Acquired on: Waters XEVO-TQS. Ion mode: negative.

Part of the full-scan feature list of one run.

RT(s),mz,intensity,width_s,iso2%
11,340.929,1.5e6,16,-
19,117.096,1.4e6,20,-
19,324.629,1.4e6,12,-
21,110.907,1.7e6,28,-
23,116.896,1.9e6,22,-
23,108.445,1.6e6,22,-
25,421.897,1.7e6,44,-
27,110.708,1.4e6,20,-
29,169.132,2.7e6,12,-
29,292.892,1.7e6,28,-
29,117.030,1.4e6,20,-
31,267.077,1.6e6,32,-
31,265.413,1.4e6,32,-
33,266.944,1.9e6,10,-
35,232.278,1.7e6,30,-
35,292.959,1.6e6,30,-
37,265.347,2.1e6,10,-
37,267.010,1.6e6,18,-
37,134.730,1.5e6,30,-
39,264.681,2.5e6,18,-
39,311.588,1.8e6,22,-
39,338.734,1.5e6,10,-
39,422.562,1.5e6,28,-
39,108.845,1.5e6,18,-
39,110.575,1.5e6,10,-
43,231.746,3.6e6,18,-
43,380.981,2.8e6,10,-
43,111.107,2.3e6,8,-
43,421.298,1.5e6,12,-
45,137.725,5.7e6,18,-
45,138.390,2.0e6,24,-
45,248.912,1.7e6,26,-
47,232.012,2.7e6,24,-
47,168.800,2.7e6,10,-
47,168.999,2.3e6,6,-
47,168.467,2.3e6,12,-
47,168.933,2.2e6,24,-
47,292.826,1.8e6,24,-
47,337.004,1.8e6,8,-
47,293.092,1.5e6,26,-
47,168.534,1.5e6,14,-
49,165.073,1.5e7,8,-
49,164.874,1.3e7,8,-
49,164.807,1.2e7,8,-
49,164.608,1.2e7,8,-
49,165.007,1.2e7,8,-
49,165.206,1.1e7,8,-
49,164.674,1.1e7,8,-
49,164.940,1.0e7,8,-
49,165.140,9.9e6,8,-
49,164.741,9.8e6,8,-
49,165.273,8.4e6,8,-
49,164.541,6.5e6,10,-
49,121.022,6.1e6,6,-
49,120.889,5.3e6,8,-
49,120.956,4.9e6,8,-
49,120.690,4.9e6,6,-
49,121.089,4.6e6,14,-
49,120.823,4.6e6,8,-
49,121.155,4.5e6,8,-
49,121.222,4.2e6,8,-
49,121.288,4.1e6,8,-
49,138.257,4.0e6,16,-
49,120.623,3.6e6,8,-
49,120.756,3.4e6,8,-
49,265.014,2.9e6,10,-
49,121.355,2.7e6,14,-
49,120.556,2.5e6,10,-
49,265.214,2.1e6,10,-
49,169.199,1.8e6,8,-
49,264.748,1.7e6,30,-
49,134.863,1.6e6,16,-
49,329.219,1.6e6,14,-
49,422.363,1.4e6,12,-
51,110.508,2.8e6,6,-
53,111.041,2.0e6,18,-
55,324.961,4.4e6,14,-
55,311.255,4.2e6,14,-
55,311.122,3.4e6,18,-
55,615.222,3.4e6,12,-
55,231.613,2.9e6,14,-
55,614.823,2.9e6,8,-
55,404.200,2.7e6,12,-
55,404.067,1.8e6,20,-
55,110.907,1.8e6,76,-
55,108.778,1.6e6,16,-
57,404.400,3.8e6,6,-
57,402.204,3.4e6,24,-
57,402.138,3.0e6,10,-
57,402.271,2.9e6,10,-
57,432.009,2.6e6,6,-
57,430.279,2.5e6,26,-
57,255.766,1.8e6,16,-
57,430.479,1.5e6,26,-
57,195.948,1.5e6,8,-
57,404.000,1.5e6,26,-
59,584.488,3.3e6,8,-
59,404.133,2.5e6,14,-
59,403.801,2.0e6,8,-
59,255.965,1.8e6,16,-
